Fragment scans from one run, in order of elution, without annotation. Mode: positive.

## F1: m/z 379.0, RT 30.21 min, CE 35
310.0 33
311.0 100

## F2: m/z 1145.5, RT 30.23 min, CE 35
519.1 31
1087.6 64
1099.5 100

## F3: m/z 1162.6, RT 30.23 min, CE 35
755.2 26
897.2 31
982.2 18
986.4 4
1000.2 26
1044.1 7
1104.4 58
1132.5 100
1133.1 51

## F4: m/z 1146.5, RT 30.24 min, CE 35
602.2 35
909.4 17
1090.0 87
1102.2 100

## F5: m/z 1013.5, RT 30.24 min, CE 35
555.5 69
573.5 20
691.0 7
850.5 15
881.1 35
894.9 43
895.6 20
919.3 100
932.9 17
940.2 25
970.4 23

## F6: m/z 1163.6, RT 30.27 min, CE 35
812.2 28
822.6 29
983.5 21
998.5 9
1019.1 29
1043.4 21
1067.7 22
1100.7 100
1131.1 18

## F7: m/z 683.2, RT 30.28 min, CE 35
269.1 2
323.1 7
328.1 2
345.1 2
346.1 3
361.1 100

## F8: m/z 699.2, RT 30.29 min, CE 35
260.1 11
314.0 6
317.1 2
331.1 7
332.1 4
335.1 2
347.1 100
353.0 10

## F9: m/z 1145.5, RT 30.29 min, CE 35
757.7 35
1127.4 57
1128.7 100

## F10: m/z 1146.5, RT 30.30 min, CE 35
721.4 48
774.4 18
1087.6 36
1132.6 100

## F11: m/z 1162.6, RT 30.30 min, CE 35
818.0 100
927.0 64

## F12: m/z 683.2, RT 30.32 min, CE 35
323.1 8
328.1 2
345.1 2
346.1 3
361.1 100

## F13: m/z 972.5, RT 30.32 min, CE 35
439.2 100
475.7 10
625.3 35
628.4 14
742.2 22
791.8 24
914.3 12
936.4 8
955.8 12

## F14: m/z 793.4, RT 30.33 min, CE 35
282.1 38
346.2 23
438.1 21
471.0 5
497.4 12
521.3 10
553.3 100
727.4 31
759.6 48
775.1 58

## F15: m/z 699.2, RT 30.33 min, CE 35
260.2 10
289.1 3
314.0 6
331.1 7
332.0 3
347.1 100
353.0 9

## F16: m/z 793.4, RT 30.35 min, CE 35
336.9 54
367.1 64
398.1 20
506.1 29
577.5 74
581.2 35
589.4 23
613.4 84
633.4 31
653.3 42
680.2 100
727.5 40
732.6 25
748.0 29
775.1 61
776.3 98

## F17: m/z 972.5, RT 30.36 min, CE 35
439.4 100
536.4 8
557.0 4
626.0 11
672.5 7
810.4 37
884.5 4
904.0 11
924.3 21
936.1 56
958.2 7

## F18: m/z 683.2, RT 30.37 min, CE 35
269.1 2
323.1 7
328.2 3
331.2 2
345.0 3
346.1 3
361.1 100

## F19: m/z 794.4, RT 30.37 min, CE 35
435.4 28
464.3 50
502.4 19
561.1 62
570.9 100
617.1 24
678.4 12
722.4 11
734.6 50
737.7 76
750.2 8
776.1 93

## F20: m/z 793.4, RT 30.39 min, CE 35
315.4 32
347.1 8
349.3 13
368.5 16
489.8 64
511.3 49
551.5 14
561.2 93
564.2 38
591.5 23
659.1 73
679.9 69
690.5 24
719.6 19
750.5 56
775.4 94
779.9 100

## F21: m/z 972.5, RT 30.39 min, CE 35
315.2 15
337.1 3
393.3 25
439.4 100
451.1 7
598.2 8
742.1 5
810.3 47

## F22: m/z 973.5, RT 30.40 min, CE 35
439.3 62
440.2 100
549.5 31
613.0 7
628.9 99
687.5 7
741.7 71
763.6 35
775.9 97
793.5 19
811.0 10
828.1 24
855.4 19
906.6 30
932.9 51
933.5 7

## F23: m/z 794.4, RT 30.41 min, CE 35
304.0 25
355.4 25
361.1 19
454.0 32
469.5 27
508.4 28
528.4 21
618.1 63
631.4 28
638.3 17
655.8 32
671.3 43
672.3 18
733.0 21
758.6 17
762.3 42
765.5 30
781.0 100

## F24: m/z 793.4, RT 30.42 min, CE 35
469.2 14
495.7 17
501.4 48
532.3 86
593.1 47
685.5 30
695.6 64
696.8 50
699.5 21
703.5 48
704.4 48
727.2 33
733.4 24
739.8 100
756.0 35
775.3 17

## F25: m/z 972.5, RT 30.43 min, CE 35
337.3 3
371.8 4
377.1 3
393.3 5
421.3 3
439.3 100
501.0 4
710.1 4
775.0 4
776.5 2
918.8 6
928.0 5

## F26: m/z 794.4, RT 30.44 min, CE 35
394.2 44
464.8 100
481.2 13
535.3 35
540.3 28
553.2 45
624.3 74
632.7 16
652.4 35
681.7 18
686.2 22
690.3 31
720.0 26
731.5 21
736.5 25
750.2 64
758.3 18
777.5 17

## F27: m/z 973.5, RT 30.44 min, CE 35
307.4 22
393.5 15
439.4 87
440.3 100
666.9 12
784.9 61
787.5 19
793.9 31
808.9 46
810.8 20
843.2 24
890.2 34
911.2 26

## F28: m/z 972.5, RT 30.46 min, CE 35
360.9 4
393.2 3
439.3 100
456.5 4
583.5 3
746.6 3
747.3 8
810.4 19
841.6 5

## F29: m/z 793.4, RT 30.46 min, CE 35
239.6 12
452.1 4
495.0 12
528.4 13
553.2 13
620.1 19
634.5 5
637.0 14
701.3 12
714.1 47
727.6 19
738.3 5
750.4 7
755.0 12
762.5 7
767.7 100
770.1 7

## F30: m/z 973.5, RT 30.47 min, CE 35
393.4 11
394.1 5
394.9 8
439.3 48
440.3 100
564.5 7
731.9 15
733.3 41
808.9 28
811.4 14
818.2 49
841.7 8
842.3 27
856.2 32
913.6 15
943.2 8
954.6 28
955.3 30

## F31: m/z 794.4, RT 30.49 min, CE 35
239.2 30
361.1 14
440.4 25
482.8 37
485.3 55
526.7 11
533.2 43
553.6 100
580.1 23
682.4 46
705.3 15
715.1 61
721.8 40
726.0 20
735.3 21
766.7 18
776.3 80
785.6 78

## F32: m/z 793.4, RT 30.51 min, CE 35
252.3 24
439.0 5
454.8 8
513.8 44
536.3 26
551.0 8
610.8 45
618.5 15
631.4 35
634.6 40
659.5 30
707.2 25
728.0 50
729.9 100
735.4 22
764.9 15
774.9 51
777.3 9

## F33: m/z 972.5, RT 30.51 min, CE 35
393.6 15
439.1 100
681.3 4
810.1 16
845.0 3
881.0 10
935.0 11
947.8 69

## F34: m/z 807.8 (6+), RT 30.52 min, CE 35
602.6 6
685.5 19
742.0 28
759.9 82
788.1 7
790.5 9
840.5 19
842.4 8
847.1 26
869.0 6
900.2 15
903.7 22
919.0 52
956.8 7
963.3 7
1012.7 100
1013.4 28
1120.5 18

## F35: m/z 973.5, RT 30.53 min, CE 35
439.2 81
440.3 39
541.3 36
676.5 18
723.1 43
733.2 31
742.2 37
747.5 21
763.5 30
787.1 24
818.8 21
851.6 31
898.2 38
899.4 32
915.1 57
930.9 16
955.0 100
959.7 51

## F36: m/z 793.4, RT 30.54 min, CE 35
265.9 31
406.3 10
422.2 12
425.4 22
496.1 57
503.2 18
543.1 29
554.3 20
613.3 28
617.4 18
626.3 51
706.3 64
707.1 99
715.5 37
717.1 100
756.9 55
759.3 29
765.5 14

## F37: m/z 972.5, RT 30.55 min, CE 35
393.5 12
421.8 4
439.2 100
478.2 4
529.3 4
609.3 3
703.6 21
725.5 8
790.6 31
792.4 14
810.2 21
844.8 72
874.2 3

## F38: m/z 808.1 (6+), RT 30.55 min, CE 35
676.6 9
685.4 19
733.0 9
741.8 22
742.4 16
759.9 100
767.3 12
790.7 8
838.0 11
840.6 26
846.8 21
847.5 13
900.2 24
903.7 30
919.1 60
1012.7 96
1013.4 51
1120.6 22

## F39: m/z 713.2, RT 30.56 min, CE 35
260.2 4
328.2 5
331.0 3
345.2 3
346.2 4
353.1 9
361.1 100

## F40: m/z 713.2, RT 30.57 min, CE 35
260.1 4
328.2 4
331.1 3
345.1 2
346.1 3
353.1 8
361.1 100

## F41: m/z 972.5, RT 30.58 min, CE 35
355.1 4
393.4 9
439.2 100
459.3 5
470.7 14
617.2 5
656.4 37
706.8 17
729.5 29
746.2 14
775.0 18
792.6 24
867.6 51
928.6 13
972.5 16

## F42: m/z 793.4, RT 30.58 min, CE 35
297.2 23
352.1 21
411.6 12
471.0 21
535.9 28
549.3 63
596.5 11
599.1 28
617.4 37
632.1 19
647.5 19
656.8 31
670.5 32
685.6 51
718.9 100
748.0 27
775.1 11
778.9 32

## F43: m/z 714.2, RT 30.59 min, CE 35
260.1 4
261.2 4
300.2 2
328.1 5
329.1 5
331.2 3
332.2 3
345.0 3
346.1 6
347.2 2
353.0 8
354.0 8
361.1 91
362.1 100

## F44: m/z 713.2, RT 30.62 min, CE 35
260.2 4
328.1 4
331.0 3
345.1 3
346.1 3
353.1 8
361.1 100

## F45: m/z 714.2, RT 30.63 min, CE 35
260.1 5
261.2 2
328.0 5
329.1 3
331.2 3
332.2 2
346.1 6
347.0 4
353.0 9
354.1 7
361.1 100
362.2 94

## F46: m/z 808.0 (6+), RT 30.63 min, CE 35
628.9 8
676.5 6
685.4 10
733.0 9
741.9 22
759.9 56
767.2 9
788.3 7
838.1 7
840.7 26
847.1 22
899.9 15
903.5 26
919.0 42
987.6 7
1012.8 100
1050.5 6
1120.6 16

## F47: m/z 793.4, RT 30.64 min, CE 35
349.4 8
411.4 20
421.4 19
430.9 16
449.2 8
471.2 6
522.4 34
617.3 33
668.5 33
669.4 100
682.3 22
687.2 20
717.8 63
729.7 28
739.3 11
747.2 14
765.5 23
775.2 99

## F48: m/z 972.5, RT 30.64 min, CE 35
393.2 12
439.2 100
704.2 7
741.7 16
810.8 5
811.9 5
918.6 10

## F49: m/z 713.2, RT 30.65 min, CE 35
260.1 4
328.2 4
331.1 4
345.0 3
346.1 4
353.1 9
361.1 100

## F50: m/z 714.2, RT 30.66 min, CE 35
260.1 6
261.2 3
303.2 2
328.1 5
329.2 4
331.1 4
332.2 3
345.0 2
346.0 5
347.1 4
353.0 8
354.0 7
361.1 100
362.1 97

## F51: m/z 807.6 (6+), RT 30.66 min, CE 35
602.7 12
685.3 15
696.3 7
741.8 24
742.4 11
759.9 89
767.2 14
840.6 24
846.8 18
847.6 17
868.9 8
900.3 16
903.7 22
919.1 52
987.5 8
1012.9 100
1050.6 7
1120.7 20

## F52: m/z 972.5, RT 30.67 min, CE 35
353.3 14
355.4 12
371.8 8
393.3 8
421.6 36
439.3 100
477.2 8
676.9 26
685.3 30
722.4 5
790.2 23
809.9 20
936.2 30
940.4 38
946.4 57

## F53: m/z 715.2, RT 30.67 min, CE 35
260.2 7
261.1 3
262.2 3
328.2 5
329.1 4
330.1 3
331.3 3
333.2 4
345.1 3
346.1 5
347.1 6
348.2 2
353.1 8
354.1 11
355.2 7
361.1 95
362.1 100
363.2 99

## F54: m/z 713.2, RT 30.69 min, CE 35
260.1 4
328.0 4
331.2 3
345.2 3
346.1 4
353.1 9
361.1 100

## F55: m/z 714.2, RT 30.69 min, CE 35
260.1 6
261.1 4
328.2 5
329.2 5
331.0 4
332.1 3
335.0 2
345.1 3
346.2 6
347.1 3
353.1 9
354.2 9
361.1 99
362.2 100

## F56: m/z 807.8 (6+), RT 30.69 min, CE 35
628.9 8
685.2 7
732.9 7
742.0 27
759.8 60
760.6 5
767.3 11
840.7 16
846.8 13
847.5 12
900.0 14
903.5 19
918.7 17
919.4 18
987.8 7
1012.9 100
1072.7 5
1120.4 11

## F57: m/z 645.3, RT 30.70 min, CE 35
448.2 4
460.2 3
490.2 6
492.2 3
522.2 13
595.1 4
613.2 100

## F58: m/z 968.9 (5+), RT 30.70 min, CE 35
620.3 10
673.4 7
676.3 10
732.6 9
741.8 36
840.4 25
868.8 7
953.5 11
1012.7 11
1050.1 16
1114.7 10
1120.5 100
1121.4 31
1158.4 55
1211.5 6
1260.4 14
1518.7 7
1538.9 13

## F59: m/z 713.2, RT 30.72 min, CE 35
260.2 4
328.2 4
331.2 3
346.2 3
353.0 9
361.1 100

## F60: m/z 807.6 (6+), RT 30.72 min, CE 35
628.7 12
685.2 20
696.7 16
732.9 13
742.0 31
760.0 100
788.1 13
840.9 33
847.0 35
868.9 12
899.9 19
903.6 40
919.1 66
956.9 12
1012.7 90
1013.3 46
1120.4 15
1121.0 18

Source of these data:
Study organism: Spinacia oleracea
MS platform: LTQ-FT (Thermo Fisher Scientific)
Run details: cultivar: Wasesaradaakari; tissue: leaf; organism: Spinacia oleracea
Data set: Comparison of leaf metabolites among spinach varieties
